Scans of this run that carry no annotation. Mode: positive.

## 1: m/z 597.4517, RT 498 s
137.129 35
167.111 40
188.129 92
295.307 25
579.431 100
580.428 30
594.426 31
595.437 43
595.611 27
597.448 62

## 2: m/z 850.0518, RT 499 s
225.115 8
227.126 7
245.138 9
451.328 8
543.953 10
675.981 8
808.001 100
809.011 12
847.562 11
850.054 30

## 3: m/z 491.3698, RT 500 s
109.101 7
150.090 6
189.088 17
218.198 6
233.120 9
235.128 86
236.130 6
236.177 6
489.355 28
491.366 100

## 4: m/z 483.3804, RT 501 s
107.089 8
136.091 5
161.134 5
193.157 5
298.246 7
381.309 7
427.260 6
447.279 5
481.367 20
483.381 100

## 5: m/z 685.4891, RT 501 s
227.123 100
241.143 83
295.011 69
397.223 50
411.242 87
429.250 85
483.385 37
497.395 68
667.471 88
682.498 43

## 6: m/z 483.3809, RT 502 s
95.083 10
175.111 10
189.115 8
193.122 11
211.133 68
212.131 8
279.154 8
481.283 8
481.357 11
483.381 100

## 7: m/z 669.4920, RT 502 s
171.100 50
177.162 40
211.102 41
227.126 100
313.267 63
339.293 49
375.254 41
387.237 63
424.373 40
651.498 54

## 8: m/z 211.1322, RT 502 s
99.042 37
101.056 20
113.058 18
131.070 18
133.099 39
165.126 19
174.142 17
175.113 25
193.123 49
211.136 100

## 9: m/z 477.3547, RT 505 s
113.100 3
169.118 2
207.097 2
207.175 2
219.139 3
237.184 2
280.228 2
457.405 3
475.292 3
477.355 100

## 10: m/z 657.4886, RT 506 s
87.044 95
203.134 63
227.128 83
233.181 67
239.236 65
241.141 81
383.242 100
401.252 73
402.256 61
497.384 72

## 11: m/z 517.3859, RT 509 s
110.070 10
116.026 10
163.110 11
167.144 13
233.108 18
235.130 17
261.147 54
262.152 12
515.364 54
517.387 100

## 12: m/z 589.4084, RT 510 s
307.181 11
310.304 6
333.164 15
333.207 6
335.187 7
377.311 4
411.361 4
569.440 4
587.393 7
589.408 100

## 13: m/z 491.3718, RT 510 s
165.124 11
173.090 13
191.111 11
209.114 12
225.107 10
235.128 75
283.173 11
475.410 11
489.360 27
491.367 100

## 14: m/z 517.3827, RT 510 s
149.022 14
233.116 32
235.130 22
261.146 57
262.147 14
361.320 16
459.347 14
484.315 15
515.363 42
517.383 100

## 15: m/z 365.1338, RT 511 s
99.046 10
110.063 14
123.077 11
137.131 10
345.161 15
345.229 10
345.266 10
363.213 28
363.328 15
365.135 100

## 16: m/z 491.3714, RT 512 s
123.080 14
191.102 11
197.117 12
209.118 14
235.129 44
283.178 13
288.183 8
488.373 17
489.369 20
491.367 100

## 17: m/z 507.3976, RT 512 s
141.102 12
207.102 15
207.143 14
223.128 53
224.134 14
224.166 15
251.168 13
505.345 16
505.390 30
507.399 100

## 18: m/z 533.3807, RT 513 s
99.117 3
127.077 3
193.117 4
241.149 3
262.254 3
279.157 7
444.270 3
531.358 3
531.410 8
533.379 100

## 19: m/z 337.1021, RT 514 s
93.069 52
123.111 77
125.132 100
167.106 94
177.160 47
207.134 47
335.152 64
335.218 34

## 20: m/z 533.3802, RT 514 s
101.068 4
124.049 4
143.101 4
159.118 8
167.075 4
257.243 4
277.137 6
279.154 5
531.359 6
533.378 100

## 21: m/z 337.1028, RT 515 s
81.028 13
125.094 13
142.122 8
151.144 9
157.154 8
163.149 16
177.083 9
211.165 8
321.315 12
337.101 100

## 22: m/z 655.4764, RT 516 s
203.179 42
227.128 92
381.222 34
399.239 100
400.237 60
467.378 45
483.375 57
637.469 48
653.460 34
655.483 45

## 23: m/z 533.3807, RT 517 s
111.079 2
167.107 2
193.119 3
231.147 2
251.052 3
315.229 3
321.255 4
530.400 3
531.381 8
533.382 100

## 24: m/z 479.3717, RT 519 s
112.083 36
127.075 50
129.050 100
151.148 42
213.114 51
267.267 38
335.295 36
353.298 40
477.306 36
477.353 99

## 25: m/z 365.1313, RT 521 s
93.066 53
147.084 47
185.137 73
189.128 75
195.061 55
215.175 62
255.232 50
289.217 49
317.205 69
363.170 100

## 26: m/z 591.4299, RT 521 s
109.060 24
195.110 29
225.127 25
261.144 28
265.174 29
282.263 31
308.158 29
310.305 100
333.172 23
589.412 62

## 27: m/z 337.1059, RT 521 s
173.096 72
183.099 50
247.233 45
249.137 49
282.275 61
303.300 71
322.312 65
335.143 100
335.191 56
335.215 86

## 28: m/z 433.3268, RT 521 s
107.086 13
149.055 24
211.990 10
239.163 12
323.222 11
339.302 15
369.361 9
431.331 11
431.380 32
433.326 100

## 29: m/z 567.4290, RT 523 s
111.080 45
167.106 41
183.102 46
195.100 41
282.278 39
295.189 100
296.190 32
411.363 52
565.418 51
565.572 42

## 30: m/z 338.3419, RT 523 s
111.121 5
114.089 4
147.116 5
167.067 4
229.200 5
265.257 5
279.231 7
304.306 4
319.333 8
338.345 100

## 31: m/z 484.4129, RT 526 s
95.084 16
127.073 11
135.116 13
139.073 12
147.115 16
171.098 15
177.087 14
177.159 13
309.276 16
484.413 100

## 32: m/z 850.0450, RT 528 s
191.105 6
236.955 7
563.967 9
655.975 8
675.990 9
808.001 100
808.997 31
847.548 10
847.636 8
850.043 35

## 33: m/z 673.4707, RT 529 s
157.125 9
192.154 8
196.103 8
377.306 8
411.361 9
412.365 8
417.231 23
419.245 9
671.489 24
673.463 100

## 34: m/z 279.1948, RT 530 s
151.109 21
163.108 19
173.131 25
175.109 18
179.111 33
200.154 24
242.164 17
259.170 19
261.184 18
279.192 100

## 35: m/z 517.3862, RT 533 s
98.028 18
161.095 15
189.095 31
233.117 52
235.130 78
239.231 16
261.154 17
265.178 20
515.355 47
517.381 100

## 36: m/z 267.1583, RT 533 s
111.081 51
130.093 55
167.071 68
167.107 85
173.081 69
209.123 77
223.119 49
249.154 100
251.197 61
265.253 58

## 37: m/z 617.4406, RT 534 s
117.089 10
177.132 9
193.125 16
227.170 7
333.171 18
411.362 29
412.373 14
573.349 8
615.416 23
617.437 100

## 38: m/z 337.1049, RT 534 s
99.076 23
112.080 17
123.120 17
128.109 19
170.151 14
254.253 14
273.229 18
291.241 14
322.318 17
337.104 100

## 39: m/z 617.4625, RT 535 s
201.160 34
254.201 37
333.163 43
361.191 45
361.238 49
409.341 34
411.358 38
430.369 41
519.342 29
615.419 100

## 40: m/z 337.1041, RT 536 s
151.109 20
167.107 28
181.161 19
186.135 24
199.187 23
300.205 19
321.274 18
321.320 21
335.223 17
337.103 100

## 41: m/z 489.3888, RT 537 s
113.095 9
165.124 11
205.116 19
207.136 9
215.142 7
225.106 7
234.124 7
427.345 7
487.365 9
489.393 100

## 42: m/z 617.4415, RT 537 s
167.107 8
289.140 10
333.172 25
354.931 8
361.193 10
362.235 8
363.211 10
615.411 13
615.553 8
617.435 100

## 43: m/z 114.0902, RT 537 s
114.073 19
114.091 100

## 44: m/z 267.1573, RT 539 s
136.060 27
180.109 52
188.117 35
209.080 23
210.123 26
211.146 25
215.099 35
250.156 36
265.186 26
267.153 100

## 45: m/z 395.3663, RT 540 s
145.096 13
159.115 39
166.136 15
187.148 11
254.153 13
261.261 13
262.173 12
268.182 18
393.322 37
395.371 100

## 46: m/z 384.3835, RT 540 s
97.102 10
121.060 10
170.154 11
179.110 11
193.153 9
276.274 9
338.344 13
339.354 11
382.372 9
384.387 100

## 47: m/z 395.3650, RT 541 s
121.099 46
159.119 75
189.163 100
203.143 46
247.251 48
359.258 53
361.187 47
377.230 57
377.263 63
393.322 74

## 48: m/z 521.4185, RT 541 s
96.089 27
109.067 23
109.103 22
147.113 30
179.106 32
207.094 26
209.107 23
210.116 22
519.400 47
521.418 100

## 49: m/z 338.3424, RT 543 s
87.060 84
121.099 73
139.097 100
155.080 52
184.172 63
217.152 63
225.055 79
247.239 63
303.306 48
321.307 94

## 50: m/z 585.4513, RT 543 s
111.044 7
175.141 8
189.120 6
194.122 6
203.151 7
303.153 8
411.359 100
412.361 28
413.372 8
583.460 8

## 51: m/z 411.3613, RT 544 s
97.062 24
111.112 20
113.058 17
131.082 16
141.054 17
155.086 16
213.166 17
336.330 22
409.191 22
411.366 100

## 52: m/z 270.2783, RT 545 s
86.098 17
137.095 4
141.102 13
182.153 9
200.152 13
235.131 13
251.176 18
268.266 14
270.275 100

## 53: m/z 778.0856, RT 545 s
175.136 21
203.134 20
344.987 19
355.077 17
561.978 27
693.990 100
694.993 32
736.036 49
775.534 18
778.086 63

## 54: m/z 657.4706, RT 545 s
124.087 11
151.116 12
204.136 18
261.173 12
401.226 85
402.227 19
403.246 19
411.362 100
412.366 78
657.467 71

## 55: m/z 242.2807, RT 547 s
125.099 17
141.087 5
163.116 7
198.182 17
205.121 15
207.133 28
226.183 20
242.281 100

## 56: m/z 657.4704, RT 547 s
175.129 10
399.207 9
401.229 65
402.231 15
403.246 17
411.361 100
412.365 35
655.461 13
655.491 12
657.475 69

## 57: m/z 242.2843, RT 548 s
155.085 16
160.120 18
225.151 19
242.286 100

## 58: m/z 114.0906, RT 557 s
113.070 12
114.090 100
114.383 5

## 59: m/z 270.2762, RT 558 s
97.063 23
115.115 21
125.058 20
163.111 16
235.203 25
251.156 11
251.196 16
253.141 18
255.227 16
270.276 100

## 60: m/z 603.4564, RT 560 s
99.084 13
111.082 13
179.003 11
179.073 13
189.118 13
200.104 12
319.187 100
320.193 29
369.208 12
603.463 72

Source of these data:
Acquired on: maXis
Run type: blank
Dataset: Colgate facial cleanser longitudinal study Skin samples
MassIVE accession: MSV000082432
